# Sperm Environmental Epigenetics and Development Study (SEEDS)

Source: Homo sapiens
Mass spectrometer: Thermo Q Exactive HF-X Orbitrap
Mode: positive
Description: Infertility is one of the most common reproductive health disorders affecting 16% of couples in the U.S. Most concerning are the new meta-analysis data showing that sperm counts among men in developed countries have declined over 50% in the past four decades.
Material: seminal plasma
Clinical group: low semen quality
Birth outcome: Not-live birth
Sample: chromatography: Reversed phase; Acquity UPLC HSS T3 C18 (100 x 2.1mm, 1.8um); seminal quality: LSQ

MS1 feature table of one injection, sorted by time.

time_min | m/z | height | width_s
3.36 | 148.076 | 4.7e6 | 3
3.36 | 604.257 | 4.1e6 | 3
3.36 | 163.076 | 3.2e6 | 4
3.36 | 250.038 | 3.0e6 | 4
3.36 | 138.055 | 2.7e6 | 17
3.36 | 266.011 | 2.3e6 | 4
3.38 | 167.056 | 7.8e6 | 3
3.40 | 107.049 | 3.3e7 | 4
3.40 | 342.158 | 2.1e7 | 6
3.40 | 352.156 | 1.9e7 | 4
3.40 | 411.161 | 1.0e7 | 5
3.40 | 427.130 | 6.0e6 | 5
3.40 | 419.143 | 5.8e6 | 5
3.40 | 257.469 | 3.3e6 | 5
3.40 | 527.239 | 1.8e6 | 7
3.42 | 346.197 | 2.1e7 | 4
3.44 | 244.079 | 1.1e7 | 9
3.44 | 159.013 | 4.9e6 | 65
3.44 | 104.963 | 4.1e6 | 64
3.44 | 140.068 | 3.1e6 | 12
3.46 | 268.127 | 4.3e6 | 4
3.46 | 212.092 | 2.8e6 | 6
3.49 | 132.102 | 1.4e7 | 53
3.49 | 448.156 | 6.8e6 | 6
3.49 | 185.042 | 4.7e6 | 6
3.49 | 131.034 | 3.4e6 | 6
3.49 | 511.903 | 2.8e6 | 5
3.49 | 229.118 | 2.3e6 | 6
3.49 | 141.102 | 2.2e6 | 6
3.53 | 167.056 | 1.7e7 | 7
3.53 | 366.170 | 4.7e6 | 5
3.55 | 424.186 | 4.8e6 | 8
3.55 | 423.935 | 4.5e6 | 4
3.55 | 181.987 | 2.5e6 | 64
3.55 | 405.691 | 1.8e6 | 5
3.58 | 187.144 | 1.6e7 | 4
3.58 | 445.463 | 2.1e6 | 5
3.60 | 862.932 | 1.6e7 | 5
3.60 | 432.721 | 1.3e7 | 5
3.60 | 504.581 | 8.4e6 | 4
3.60 | 459.196 | 6.5e6 | 4
3.60 | 260.197 | 2.0e6 | 5
3.62 | 287.177 | 1.7e7 | 4
3.62 | 502.571 | 1.4e7 | 5
3.62 | 377.180 | 1.4e7 | 5
3.62 | 377.431 | 1.2e7 | 4
3.62 | 342.693 | 4.7e6 | 4
3.62 | 753.353 | 2.7e6 | 4
3.62 | 431.193 | 2.3e6 | 4
3.65 | 85.028 | 9.2e6 | 5
3.65 | 260.160 | 6.8e6 | 4
3.65 | 278.160 | 4.7e6 | 9
3.65 | 260.149 | 3.3e6 | 9
3.65 | 105.070 | 3.3e6 | 4
3.65 | 122.097 | 2.7e6 | 12
3.67 | 223.634 | 1.0e7 | 4
3.69 | 116.986 | 2.2e7 | 23
3.69 | 104.107 | 2.2e7 | 27
3.69 | 132.958 | 1.4e7 | 18
3.69 | 102.970 | 7.0e6 | 46
3.69 | 120.981 | 4.5e6 | 17
3.69 | 298.128 | 3.3e6 | 5
3.69 | 140.068 | 3.1e6 | 8
3.69 | 183.611 | 2.9e6 | 5
3.69 | 526.234 | 2.2e6 | 9
3.71 | 483.218 | 1.9e7 | 4
3.71 | 482.967 | 1.9e7 | 6
3.71 | 422.196 | 1.6e7 | 6
3.71 | 643.621 | 7.7e6 | 6
3.71 | 155.032 | 4.5e6 | 6
3.71 | 483.719 | 3.3e6 | 8
3.73 | 634.289 | 1.4e7 | 6
3.73 | 438.194 | 8.3e6 | 6
3.75 | 173.081 | 3.0e7 | 5
3.75 | 655.974 | 1.7e7 | 5
3.75 | 492.984 | 1.3e7 | 5
3.75 | 233.152 | 1.1e7 | 4
3.75 | 393.987 | 1.1e7 | 5
3.75 | 394.188 | 1.0e7 | 5
3.75 | 144.102 | 9.0e6 | 5
3.75 | 254.136 | 8.1e6 | 5
3.75 | 359.174 | 4.9e6 | 5
3.75 | 394.388 | 4.8e6 | 5
3.75 | 461.228 | 4.6e6 | 5
3.75 | 394.589 | 2.7e6 | 5
3.75 | 438.950 | 2.6e6 | 4
3.77 | 300.153 | 1.9e7 | 8
3.77 | 136.076 | 9.1e6 | 5
3.77 | 584.597 | 7.1e6 | 5
3.77 | 182.081 | 7.0e6 | 6
3.77 | 165.055 | 3.9e6 | 5
3.77 | 91.054 | 2.7e6 | 6
3.77 | 119.049 | 2.3e6 | 4
3.77 | 438.698 | 1.8e6 | 6
3.77 | 95.049 | 1.7e6 | 6
3.80 | 439.182 | 2.2e7 | 4
3.80 | 328.139 | 9.0e6 | 12
3.80 | 310.128 | 5.9e6 | 6
3.80 | 123.044 | 4.7e6 | 6
3.82 | 205.089 | 1.5e7 | 5
3.82 | 163.977 | 1.5e7 | 36
3.82 | 149.012 | 1.3e7 | 35
3.82 | 250.076 | 8.3e6 | 5
3.82 | 263.092 | 6.1e6 | 5
3.82 | 149.027 | 5.2e6 | 5
3.82 | 311.047 | 4.5e6 | 5
3.82 | 159.047 | 4.5e6 | 5
3.82 | 111.011 | 4.4e6 | 5
3.82 | 125.027 | 3.3e6 | 5
3.82 | 133.032 | 2.9e6 | 5
3.84 | 470.725 | 2.9e7 | 5
3.84 | 626.964 | 8.5e6 | 5
3.84 | 376.581 | 4.7e6 | 5
3.84 | 523.902 | 3.5e6 | 7
3.84 | 555.587 | 3.4e6 | 5
3.84 | 139.073 | 3.2e6 | 9
3.84 | 471.225 | 3.2e6 | 5
3.84 | 376.982 | 2.5e6 | 5
3.86 | 470.475 | 2.6e7 | 5
3.86 | 376.781 | 3.7e6 | 7
3.86 | 471.566 | 3.5e6 | 7
3.88 | 281.149 | 2.0e7 | 7
3.88 | 136.076 | 6.6e6 | 5
3.88 | 325.685 | 6.3e6 | 4
3.88 | 391.958 | 1.9e6 | 5
3.91 | 389.239 | 3.4e7 | 4
3.91 | 298.128 | 1.3e7 | 5
3.91 | 260.197 | 8.1e6 | 4
3.91 | 280.118 | 5.4e6 | 7
3.91 | 129.102 | 2.8e6 | 4
3.91 | 121.084 | 2.5e6 | 5
3.91 | 246.144 | 2.5e6 | 10
3.91 | 137.060 | 2.2e6 | 5
3.93 | 400.196 | 2.4e7 | 5
3.93 | 201.123 | 1.1e7 | 5
3.93 | 300.399 | 1.0e7 | 5
3.93 | 300.650 | 8.5e6 | 5
3.93 | 453.491 | 8.0e6 | 5
3.93 | 453.741 | 7.1e6 | 5
3.93 | 269.111 | 5.0e6 | 4
3.93 | 278.160 | 4.4e6 | 8
3.93 | 599.791 | 4.2e6 | 4
3.93 | 448.204 | 4.0e6 | 4
3.93 | 260.149 | 3.8e6 | 10
3.93 | 141.102 | 3.6e6 | 4
3.93 | 798.885 | 2.9e6 | 4
3.93 | 113.107 | 1.6e6 | 5
3.95 | 532.926 | 1.1e7 | 5
3.95 | 161.012 | 1.9e6 | 8
3.97 | 342.118 | 1.6e6 | 6
4.00 | 448.703 | 2.8e7 | 7
4.00 | 448.954 | 2.4e7 | 8
4.00 | 598.269 | 2.0e7 | 7
4.00 | 355.850 | 7.9e6 | 6
4.00 | 459.196 | 5.2e6 | 4
4.00 | 449.455 | 4.4e6 | 7
4.00 | 166.985 | 3.6e6 | 41
4.02 | 149.012 | 1.6e7 | 9
4.02 | 132.958 | 1.4e7 | 36
4.02 | 134.997 | 1.3e7 | 42
4.02 | 120.981 | 3.7e6 | 12
4.02 | 140.068 | 3.4e6 | 10
4.05 | 318.191 | 5.8e6 | 8
4.05 | 413.725 | 4.8e6 | 6
4.07 | 311.668 | 5.7e6 | 5
4.07 | 201.123 | 4.5e6 | 5
4.07 | 288.819 | 3.8e6 | 6
4.07 | 432.724 | 2.0e6 | 6
4.10 | 438.986 | 3.3e7 | 6
4.10 | 439.237 | 3.0e7 | 6
4.10 | 268.214 | 2.6e7 | 5
4.10 | 535.422 | 7.7e6 | 5
4.10 | 439.738 | 7.5e6 | 5
4.10 | 584.980 | 6.5e6 | 5
4.10 | 741.863 | 5.7e6 | 6
4.10 | 634.797 | 3.0e6 | 5
4.10 | 213.098 | 2.2e6 | 17
4.10 | 380.922 | 1.7e6 | 5
4.12 | 244.079 | 7.4e6 | 17
4.12 | 332.414 | 6.2e6 | 8
4.12 | 166.086 | 6.2e6 | 30
4.12 | 442.883 | 5.4e6 | 10
4.12 | 332.665 | 4.3e6 | 8
4.15 | 104.107 | 2.0e7 | 24
4.15 | 431.484 | 1.1e7 | 4
4.15 | 431.735 | 9.5e6 | 4
4.15 | 136.076 | 9.4e6 | 4
4.15 | 235.080 | 3.4e6 | 17
4.17 | 301.116 | 1.1e7 | 7
4.17 | 310.140 | 7.7e6 | 5
4.17 | 116.071 | 6.7e6 | 7
4.17 | 91.054 | 2.9e6 | 7
4.19 | 220.118 | 1.5e7 | 4
4.19 | 447.228 | 1.5e7 | 5
4.19 | 242.589 | 8.8e6 | 4
4.19 | 186.124 | 4.8e6 | 4
4.19 | 290.166 | 2.8e6 | 7
4.19 | 366.509 | 2.5e6 | 8
4.21 | 543.606 | 3.5e7 | 4
4.21 | 269.222 | 2.3e7 | 4
